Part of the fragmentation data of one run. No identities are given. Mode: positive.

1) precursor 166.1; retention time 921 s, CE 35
120.1 (100), 121.1 (7), 149.0 (4)

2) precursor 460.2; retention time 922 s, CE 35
166.1 (100), 442.2 (2)

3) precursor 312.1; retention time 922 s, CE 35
105.0 (3), 127.1 (2), 231.0 (25), 248.6 (4), 249.2 (8), 259.0 (5), 276.9 (100)

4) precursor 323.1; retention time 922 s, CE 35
146.1 (100), 263.1 (3), 305.0 (44)

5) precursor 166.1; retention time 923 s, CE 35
120.1 (100), 121.2 (8), 149.1 (5)

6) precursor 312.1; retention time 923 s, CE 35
105.1 (3), 231.1 (25), 248.3 (2), 249.1 (11), 259.1 (5), 266.0 (2), 276.9 (100)

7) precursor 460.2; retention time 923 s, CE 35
166.1 (100), 313.3 (2), 442.2 (2)

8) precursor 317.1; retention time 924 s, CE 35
227.2 (3), 231.2 (8), 248.2 (5), 255.2 (2), 271.2 (6), 273.2 (100), 299.2 (2)

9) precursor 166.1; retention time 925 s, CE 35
120.0 (100), 121.0 (7), 149.0 (4)

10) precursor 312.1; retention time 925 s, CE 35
105.0 (3), 127.0 (3), 231.0 (28), 248.9 (13), 259.2 (5), 276.9 (100)

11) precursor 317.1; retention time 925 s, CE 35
227.2 (4), 231.1 (7), 248.2 (6), 255.1 (3), 271.1 (7), 273.2 (100), 299.2 (2)

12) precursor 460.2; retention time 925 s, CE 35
166.1 (100), 312.7 (2), 313.3 (7), 442.3 (6), 450.6 (4)

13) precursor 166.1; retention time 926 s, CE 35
120.0 (100), 121.0 (7), 125.9 (2), 149.1 (5)

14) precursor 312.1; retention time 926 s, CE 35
105.1 (3), 127.0 (2), 231.0 (27), 249.0 (12), 259.1 (6), 266.1 (2), 276.9 (100)

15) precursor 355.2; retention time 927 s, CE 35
164.0 (11), 182.1 (100), 319.2 (8), 336.3 (5), 337.0 (57), 338.1 (2)

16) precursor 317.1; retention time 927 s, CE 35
227.2 (2), 231.2 (7), 248.1 (4), 255.1 (2), 271.1 (6), 273.1 (100), 298.5 (2), 299.3 (3)

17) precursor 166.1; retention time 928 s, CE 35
120.1 (100), 121.1 (8), 125.9 (4), 149.1 (5)

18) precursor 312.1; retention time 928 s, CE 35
105.1 (4), 127.1 (2), 231.0 (31), 248.4 (2), 249.1 (11), 259.1 (6), 266.1 (4), 276.4 (15), 277.0 (100)

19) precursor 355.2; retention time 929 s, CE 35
164.2 (11), 182.0 (100), 311.2 (2), 319.1 (7), 320.2 (2), 337.0 (67)

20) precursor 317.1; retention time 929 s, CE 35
227.2 (2), 231.2 (7), 248.3 (3), 255.1 (2), 271.2 (8), 273.2 (100), 299.0 (10)

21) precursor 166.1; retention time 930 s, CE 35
120.0 (100), 121.1 (8), 125.9 (7), 149.0 (5)

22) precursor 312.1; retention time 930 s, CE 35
105.0 (3), 127.0 (2), 231.0 (27), 248.5 (4), 249.1 (10), 259.1 (5), 266.1 (7), 276.9 (100), 294.2 (2)

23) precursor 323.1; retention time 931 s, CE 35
146.1 (5), 261.1 (9), 287.2 (4), 305.1 (100)

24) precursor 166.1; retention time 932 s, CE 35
120.0 (100), 149.1 (4)

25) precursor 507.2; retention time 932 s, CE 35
327.2 (13), 345.2 (100)

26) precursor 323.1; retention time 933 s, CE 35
146.1 (3), 261.2 (9), 287.1 (4), 305.1 (100)

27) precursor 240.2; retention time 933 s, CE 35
195.1 (100), 222.0 (2)

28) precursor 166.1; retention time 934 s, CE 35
120.1 (100), 149.1 (5)

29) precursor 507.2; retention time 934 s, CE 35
327.3 (12), 345.2 (100)

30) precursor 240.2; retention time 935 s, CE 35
195.1 (100), 222.1 (2)

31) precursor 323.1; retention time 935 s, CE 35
146.1 (3), 261.2 (10), 287.1 (4), 305.1 (100)

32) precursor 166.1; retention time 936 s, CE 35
120.1 (100), 149.1 (5)

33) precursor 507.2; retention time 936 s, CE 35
327.3 (12), 345.2 (100)

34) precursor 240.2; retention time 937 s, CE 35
195.1 (100), 222.1 (5)

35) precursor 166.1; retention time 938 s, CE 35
120.1 (100), 121.1 (8), 126.0 (21), 149.1 (6)

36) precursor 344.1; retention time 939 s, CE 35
129.0 (59), 147.1 (96), 242.9 (60), 261.0 (80), 290.3 (27), 291.1 (84), 309.0 (74), 325.4 (29), 326.1 (100), 335.3 (26)

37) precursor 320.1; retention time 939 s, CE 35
102.0 (6), 120.1 (20), 156.1 (26), 173.1 (23), 200.2 (5), 217.1 (100), 233.1 (7), 235.1 (25), 276.2 (7), 302.2 (7)

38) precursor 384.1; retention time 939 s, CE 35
222.3 (2), 252.1 (100)

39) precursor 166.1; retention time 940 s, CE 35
120.0 (100), 149.0 (5)

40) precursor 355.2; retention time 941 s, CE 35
164.1 (5), 182.1 (49), 302.2 (2), 319.2 (4), 320.3 (2), 337.1 (100)

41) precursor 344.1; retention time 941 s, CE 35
129.0 (42), 147.1 (59), 242.7 (46), 261.1 (74), 282.2 (31), 291.0 (76), 299.3 (28), 309.0 (39), 325.6 (62), 326.3 (100)

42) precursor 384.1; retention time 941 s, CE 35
252.2 (100)

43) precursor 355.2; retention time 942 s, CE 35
164.1 (5), 182.1 (44), 302.3 (2), 319.2 (4), 337.1 (100)

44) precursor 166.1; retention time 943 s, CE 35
120.1 (100), 149.1 (4)

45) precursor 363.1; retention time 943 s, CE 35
260.2 (36), 278.1 (100), 319.2 (14), 345.2 (4)

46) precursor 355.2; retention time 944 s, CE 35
164.2 (3), 182.0 (36), 319.1 (3), 337.1 (100), 338.1 (4)

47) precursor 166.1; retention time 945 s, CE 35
120.1 (100), 149.0 (5)

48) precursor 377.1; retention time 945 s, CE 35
176.1 (8), 204.2 (11), 206.1 (9), 207.1 (20), 299.2 (3), 311.3 (21), 317.1 (38), 341.2 (4), 359.2 (100), 360.2 (8)

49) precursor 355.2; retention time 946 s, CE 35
164.1 (3), 182.1 (32), 319.2 (3), 337.1 (100), 338.2 (4)

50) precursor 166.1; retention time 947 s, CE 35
120.1 (100), 149.1 (5)

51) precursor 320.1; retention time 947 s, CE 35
120.1 (17), 156.1 (24), 173.2 (25), 217.1 (100), 235.2 (26), 274.1 (18), 276.1 (20), 283.1 (18), 284.2 (19), 302.2 (30)

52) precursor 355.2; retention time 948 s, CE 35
164.1 (3), 182.1 (35), 319.2 (4), 337.1 (100)

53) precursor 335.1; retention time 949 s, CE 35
138.1 (8), 156.1 (100), 289.2 (3), 317.4 (16)

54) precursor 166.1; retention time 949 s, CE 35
120.1 (100), 124.0 (2), 149.1 (5)

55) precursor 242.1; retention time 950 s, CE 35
112.0 (37), 153.0 (42), 171.1 (2), 194.2 (2), 196.2 (11), 224.2 (100)

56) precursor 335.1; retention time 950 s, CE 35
138.1 (8), 156.1 (100), 316.5 (3), 317.5 (13)

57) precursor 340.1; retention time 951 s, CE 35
185.0 (20), 228.3 (12), 277.3 (13), 280.3 (11), 293.7 (11), 294.5 (23), 295.5 (12), 321.3 (29), 322.2 (100), 323.2 (16)

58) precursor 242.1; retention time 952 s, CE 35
112.1 (36), 153.1 (41), 171.2 (3), 196.2 (4), 224.2 (100)

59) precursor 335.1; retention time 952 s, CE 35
138.0 (8), 156.0 (100), 316.7 (3), 317.5 (14)

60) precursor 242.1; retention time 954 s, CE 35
112.0 (36), 153.1 (44), 194.1 (3), 196.2 (4), 224.2 (100)

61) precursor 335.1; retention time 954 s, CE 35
138.1 (7), 156.1 (100), 289.2 (4), 317.5 (21)

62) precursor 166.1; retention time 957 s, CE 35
120.1 (100), 149.1 (6)

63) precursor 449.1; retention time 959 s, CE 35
143.0 (100), 289.0 (2), 320.3 (2), 403.2 (3), 404.3 (3), 405.4 (5), 430.5 (6), 431.2 (9)

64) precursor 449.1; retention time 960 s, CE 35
143.0 (100), 320.2 (4), 327.3 (3), 328.2 (2), 387.2 (2), 403.1 (3), 405.2 (4), 413.1 (3), 430.2 (4), 431.2 (13)

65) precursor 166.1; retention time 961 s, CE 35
120.1 (100), 149.0 (5)

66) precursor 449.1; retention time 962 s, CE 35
143.0 (100), 289.2 (4), 307.3 (3), 320.3 (15), 367.2 (4), 387.2 (4), 403.2 (7), 405.4 (5), 430.5 (13), 431.2 (13)

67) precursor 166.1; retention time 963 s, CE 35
120.1 (100), 148.0 (2), 149.1 (5)

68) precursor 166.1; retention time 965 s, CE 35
120.0 (100), 148.0 (3), 149.0 (6)

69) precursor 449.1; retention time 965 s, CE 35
143.0 (100), 302.3 (9), 320.2 (44), 403.1 (20), 404.4 (11), 405.4 (29), 419.3 (12), 430.6 (34), 431.3 (51), 432.4 (20)

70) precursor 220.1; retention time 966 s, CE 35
159.1 (5), 174.0 (12), 175.1 (74), 202.1 (100), 203.1 (10), 204.0 (5)

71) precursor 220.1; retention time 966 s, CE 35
175.1 (100), 203.1 (16), 204.1 (6)

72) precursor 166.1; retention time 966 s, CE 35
120.1 (100), 148.1 (2), 149.1 (5)

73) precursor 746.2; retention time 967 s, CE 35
261.0 (100), 287.1 (7), 311.1 (7), 371.0 (11), 389.0 (9), 406.8 (12), 414.9 (7), 450.8 (16), 562.9 (11), 580.9 (9)

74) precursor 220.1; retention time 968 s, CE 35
159.0 (13), 174.1 (12), 175.1 (38), 201.3 (4), 202.1 (100), 203.1 (8), 204.2 (2)

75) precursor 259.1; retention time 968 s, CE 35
143.0 (6), 203.2 (100), 213.1 (6), 214.1 (4), 215.2 (6), 217.0 (6), 218.0 (7), 230.8 (21), 241.1 (32), 242.1 (7)

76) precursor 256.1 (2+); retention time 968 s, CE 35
200.1 (19), 228.1 (100), 335.2 (10), 338.8 (2), 394.9 (10)

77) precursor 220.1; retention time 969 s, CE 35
175.1 (100), 203.1 (23), 204.2 (8)

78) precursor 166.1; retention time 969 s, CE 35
120.1 (100), 149.1 (5)

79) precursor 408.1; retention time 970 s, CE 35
160.1 (33), 161.2 (4), 288.3 (3), 322.3 (22), 323.2 (4), 364.2 (100), 365.2 (22), 390.3 (4)

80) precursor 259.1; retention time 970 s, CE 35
143.1 (6), 147.0 (3), 203.1 (100), 213.1 (3), 215.2 (4), 230.9 (11), 237.3 (3), 241.1 (14), 242.2 (6), 250.3 (4)

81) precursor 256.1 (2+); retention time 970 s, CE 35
200.2 (14), 228.2 (100), 335.1 (7), 394.9 (6)

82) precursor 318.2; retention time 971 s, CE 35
121.1 (17), 179.2 (14), 180.1 (79), 187.1 (32), 205.1 (100), 229.1 (52), 247.1 (77), 265.1 (98), 300.3 (17), 301.0 (16)

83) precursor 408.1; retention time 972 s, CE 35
160.1 (33), 161.2 (3), 322.2 (22), 323.3 (4), 364.3 (100), 365.3 (18), 389.1 (3), 390.2 (5)

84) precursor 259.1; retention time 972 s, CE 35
143.2 (8), 146.9 (6), 199.3 (10), 203.1 (100), 216.5 (7), 230.5 (8), 231.3 (9), 241.1 (34), 242.1 (12), 250.1 (8)

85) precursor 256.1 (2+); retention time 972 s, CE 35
200.1 (20), 228.1 (100), 335.1 (8), 338.8 (3), 394.9 (10)

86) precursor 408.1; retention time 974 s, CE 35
160.1 (31), 161.1 (4), 322.3 (20), 323.3 (4), 364.2 (100), 365.2 (19), 389.1 (7), 390.2 (8), 391.2 (2)

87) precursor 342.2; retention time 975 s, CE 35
117.1 (3), 135.0 (100), 296.3 (3), 306.8 (2), 324.3 (5)

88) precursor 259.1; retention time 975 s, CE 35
146.9 (13), 175.2 (13), 199.3 (26), 203.0 (56), 213.2 (16), 217.3 (12), 218.1 (14), 231.2 (18), 241.2 (100), 242.1 (58)

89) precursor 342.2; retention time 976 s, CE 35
117.2 (2), 135.0 (100), 136.1 (5), 295.5 (3), 297.1 (7), 299.2 (2), 323.1 (5), 324.2 (7), 325.2 (4)

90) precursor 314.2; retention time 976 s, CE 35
117.1 (2), 135.0 (100), 295.7 (4), 296.8 (34)

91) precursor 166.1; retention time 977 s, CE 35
120.1 (100), 149.1 (4)

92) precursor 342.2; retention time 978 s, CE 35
135.0 (100), 136.1 (4), 297.1 (2), 323.1 (2)

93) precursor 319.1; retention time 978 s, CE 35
157.1 (100), 185.1 (4), 301.1 (6)

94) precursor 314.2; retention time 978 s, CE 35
135.0 (100), 295.8 (3), 296.7 (31)

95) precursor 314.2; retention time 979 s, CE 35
135.0 (100), 296.2 (12), 297.0 (18)

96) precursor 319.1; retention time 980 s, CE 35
157.0 (100), 185.0 (7), 229.3 (2), 301.2 (2), 319.2 (2)

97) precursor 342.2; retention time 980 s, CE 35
117.1 (2), 135.1 (100)

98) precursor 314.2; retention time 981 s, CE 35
135.1 (100), 296.1 (5), 296.9 (26)

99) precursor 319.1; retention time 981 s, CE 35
157.1 (100), 185.1 (6), 309.8 (3), 319.3 (2)

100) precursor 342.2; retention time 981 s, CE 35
117.1 (2), 135.0 (100)

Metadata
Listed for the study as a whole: Medicago truncatula, blank sample
Acquired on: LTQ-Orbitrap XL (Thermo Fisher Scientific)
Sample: cultivar: Jemalong A17; organism: Medicago truncatula; treatment: Unlabeled
Dataset: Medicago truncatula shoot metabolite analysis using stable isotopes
